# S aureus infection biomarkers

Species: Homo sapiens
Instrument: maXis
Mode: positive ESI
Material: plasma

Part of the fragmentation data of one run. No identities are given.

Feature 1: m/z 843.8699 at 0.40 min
(149.021) 0.85
(203.052) 1.01
(372.062) 1.26
(504.883) 1.07
(528.876) 5.89
(529.873) 0.71
(542.848) 0.64
(542.891) 2.75
(543.891) 0.65
(566.053) 0.74
(602.911) 20.85
(603.918) 3.44
(619.932) 0.91
(693.972) 3.45
(694.985) 0.86
(715.968) 0.78
(716.968) 1.01
(728.808) 3.83
(843.868) 100.00

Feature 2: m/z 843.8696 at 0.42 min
(372.064) 1.31
(504.876) 0.87
(516.880) 0.98
(528.876) 5.58
(529.880) 0.72
(542.891) 3.88
(543.891) 0.78
(566.063) 0.96
(602.910) 21.70
(603.915) 4.39
(604.915) 0.99
(619.929) 0.74
(693.974) 3.43
(694.976) 0.82
(715.954) 1.34
(728.807) 3.04
(843.869) 100.00

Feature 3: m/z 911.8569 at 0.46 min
(372.066) 3.52
(566.067) 6.30
(602.911) 10.22
(656.784) 4.01
(693.971) 4.21
(715.958) 14.07
(716.958) 4.74
(803.882) 4.58
(843.872) 100.00
(844.880) 23.11
(845.866) 5.10

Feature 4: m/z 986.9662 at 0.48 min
(120.082) 4.92
(166.085) 6.85
(435.008) 4.98
(449.022) 8.37
(466.045) 9.59
(526.071) 6.97
(528.871) 4.31
(542.889) 6.13
(560.902) 11.26
(591.943) 6.83
(602.912) 33.06
(603.919) 7.26
(607.909) 6.35
(639.762) 7.90
(652.975) 18.47
(656.784) 9.12
(730.824) 16.02
(803.877) 100.00
(804.885) 23.43
(821.889) 31.57
(822.893) 8.33
(843.869) 13.65

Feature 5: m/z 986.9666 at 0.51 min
(120.080) 4.63
(166.085) 7.10
(435.005) 4.61
(449.018) 8.98
(466.050) 11.41
(526.066) 7.15
(542.890) 5.56
(560.902) 13.16
(591.946) 5.98
(602.911) 39.53
(603.915) 7.44
(607.912) 6.87
(639.762) 9.20
(652.974) 23.16
(656.786) 10.48
(730.827) 15.20
(803.877) 100.00
(804.882) 20.35
(805.883) 5.03
(821.884) 31.37
(822.893) 6.26
(843.873) 11.01

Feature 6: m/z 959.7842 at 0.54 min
(203.049) 4.29
(281.094) 5.95
(339.291) 8.33
(402.071) 5.07
(453.819) 4.35
(602.907) 12.21
(715.940) 4.81
(841.859) 4.61
(843.571) 4.24
(843.868) 100.00
(844.872) 17.64
(845.855) 4.50
(901.828) 6.00

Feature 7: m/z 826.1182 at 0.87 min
(159.093) 3.26
(188.070) 51.42
(189.075) 5.39
(205.097) 14.62
(540.014) 3.08
(622.029) 100.00
(623.036) 13.10
(644.000) 3.73

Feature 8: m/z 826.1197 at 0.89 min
(146.060) 4.68
(188.070) 47.14
(189.073) 4.89
(205.096) 9.83
(540.003) 3.44
(622.029) 100.00
(623.031) 16.49

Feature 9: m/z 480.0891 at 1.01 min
(206.969) 4.30
(216.936) 4.35
(217.024) 100.00
(218.027) 18.99
(304.053) 29.22

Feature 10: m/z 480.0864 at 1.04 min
(217.024) 100.00
(218.029) 14.67
(219.028) 8.26
(269.030) 4.24
(304.055) 27.27
(305.066) 10.85

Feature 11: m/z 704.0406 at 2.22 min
(434.835) 5.51
(450.914) 5.51
(554.267) 5.37
(643.917) 6.00
(644.010) 100.00
(645.001) 11.44

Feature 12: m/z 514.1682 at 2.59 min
(184.044) 6.81
(184.077) 100.00
(185.076) 5.32
(186.081) 5.97
(211.060) 15.05
(229.073) 12.59
(244.097) 64.70
(245.097) 10.64
(314.998) 5.90
(338.133) 33.67
(339.140) 10.31
(357.066) 6.42

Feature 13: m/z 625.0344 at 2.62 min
(393.971) 4.43
(413.976) 3.49
(455.990) 3.91
(475.993) 3.30
(477.987) 6.96
(540.005) 17.22
(541.008) 4.53
(558.012) 5.13
(622.028) 100.00
(623.032) 36.13

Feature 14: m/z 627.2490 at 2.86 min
(167.060) 3.30
(311.840) 3.46
(311.958) 3.58
(332.965) 4.65
(349.671) 3.30
(354.936) 3.21
(355.161) 3.63
(393.224) 3.38
(394.226) 3.75
(451.213) 100.00
(452.218) 16.97
(453.215) 4.37
(458.008) 5.27
(460.001) 3.17
(477.979) 4.20
(542.003) 3.67
(560.020) 7.45
(623.033) 3.87
(623.916) 3.58
(624.037) 45.31
(625.029) 13.31
(627.248) 9.35

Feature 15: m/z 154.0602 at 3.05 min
(82.043) 4.64
(89.040) 3.76
(101.018) 10.71
(101.034) 8.45
(107.029) 13.54
(109.043) 4.86
(127.034) 100.00
(128.038) 11.63
(129.046) 10.17
(130.046) 4.47
(141.014) 4.38
(141.051) 5.18
(151.038) 20.03
(152.040) 12.47

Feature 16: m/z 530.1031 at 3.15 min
(110.060) 10.00
(126.054) 9.01
(138.055) 36.25
(156.067) 4.59
(170.027) 29.71
(185.051) 15.19
(320.077) 3.59
(321.091) 9.77
(354.070) 100.00
(355.076) 19.53
(356.075) 6.82

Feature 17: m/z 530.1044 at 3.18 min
(102.059) 6.04
(110.058) 10.56
(126.058) 9.36
(129.100) 9.57
(138.056) 48.58
(156.065) 14.67
(170.026) 39.97
(185.052) 18.31
(231.040) 5.31
(321.080) 7.13
(339.107) 4.37
(354.071) 100.00
(355.077) 19.14
(356.070) 10.61
(527.285) 6.87

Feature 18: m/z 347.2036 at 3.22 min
(119.087) 11.02
(120.089) 5.92
(130.048) 4.27
(143.086) 4.51
(144.074) 4.08
(147.079) 5.29
(148.086) 5.78
(167.016) 7.62
(217.025) 58.79
(218.026) 6.84
(239.119) 6.89
(289.125) 4.13
(345.189) 8.15
(347.203) 100.00

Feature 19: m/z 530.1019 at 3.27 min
(110.059) 9.93
(126.053) 8.09
(138.055) 37.11
(139.057) 3.20
(156.067) 4.44
(170.025) 24.68
(185.049) 8.20
(253.098) 3.96
(320.089) 5.04
(321.092) 5.62
(354.071) 100.00
(355.068) 15.21
(356.068) 4.83
(357.020) 3.40

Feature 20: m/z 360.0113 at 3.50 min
(102.949) 59.71
(159.067) 97.71
(220.960) 60.50
(245.054) 88.38
(280.991) 100.00
(319.211) 64.38

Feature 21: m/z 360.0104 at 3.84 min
(170.070) 16.50
(171.077) 4.99
(185.095) 100.00
(186.097) 14.71
(287.151) 6.08

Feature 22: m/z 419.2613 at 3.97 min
(149.025) 7.01
(179.005) 3.47
(209.117) 3.47
(235.124) 5.26
(240.952) 5.34
(294.133) 15.61
(295.138) 4.01
(309.027) 3.63
(335.010) 3.30
(417.256) 6.97
(419.259) 100.00

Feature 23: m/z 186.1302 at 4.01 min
(94.068) 7.28
(106.065) 4.45
(108.048) 4.02
(110.060) 4.78
(122.058) 10.17
(124.074) 3.29
(133.038) 4.08
(134.047) 17.27
(136.039) 15.01
(137.015) 40.94
(137.045) 3.26
(138.001) 4.81
(138.024) 8.89
(138.055) 79.74
(139.060) 6.98
(152.068) 8.07
(154.048) 28.86
(158.116) 3.23
(165.012) 50.44
(166.020) 100.00
(167.022) 11.60
(168.014) 5.58

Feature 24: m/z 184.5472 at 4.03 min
(97.970) 5.29
(108.011) 5.51
(108.044) 9.36
(133.041) 5.29
(134.042) 7.57
(136.040) 12.54
(136.955) 4.29
(137.014) 33.94
(137.047) 4.79
(138.010) 6.24
(138.054) 32.25
(139.056) 5.07
(152.072) 10.64
(154.047) 14.88
(155.053) 4.74
(164.984) 6.35
(165.012) 27.86
(166.019) 100.00

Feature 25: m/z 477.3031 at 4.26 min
(95.049) 3.49
(102.054) 3.15
(162.115) 3.15
(175.156) 3.49
(184.042) 18.04
(245.158) 3.02
(302.081) 4.06
(304.096) 10.03
(316.075) 2.82
(317.098) 2.92
(320.090) 9.32
(331.217) 2.58
(335.111) 4.53
(384.819) 3.09
(477.303) 100.00

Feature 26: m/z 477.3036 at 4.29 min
(84.039) 2.34
(98.986) 2.29
(110.111) 2.29
(129.110) 2.34
(138.056) 5.64
(184.046) 4.05
(220.976) 2.46
(224.105) 2.89
(303.036) 2.84
(304.083) 12.59
(316.092) 2.34
(320.071) 3.21
(341.239) 2.34
(475.294) 2.34
(477.304) 100.00

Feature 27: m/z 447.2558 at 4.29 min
(271.155) 4.37
(306.092) 3.55
(329.192) 3.96
(385.036) 3.60
(387.233) 19.78
(388.233) 4.51
(447.256) 100.00

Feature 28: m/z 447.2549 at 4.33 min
(147.039) 4.92
(175.039) 4.92
(219.180) 8.17
(221.048) 5.30
(227.123) 5.17
(265.148) 4.92
(329.191) 10.16
(332.219) 5.04
(387.199) 6.13
(387.235) 49.80
(388.251) 9.32
(389.222) 6.77
(447.258) 100.00

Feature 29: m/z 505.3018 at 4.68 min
(111.077) 2.87
(112.021) 3.04
(139.063) 3.17
(141.050) 2.97
(169.090) 2.73
(247.088) 2.90
(445.232) 2.94
(445.277) 15.70
(446.279) 6.14
(484.955) 3.24
(503.244) 2.87
(505.297) 100.00

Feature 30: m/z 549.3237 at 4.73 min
(98.024) 4.51
(175.149) 3.84
(184.073) 4.05
(196.951) 4.30
(338.078) 3.24
(339.259) 3.79
(454.293) 8.98
(489.307) 15.47
(549.323) 100.00
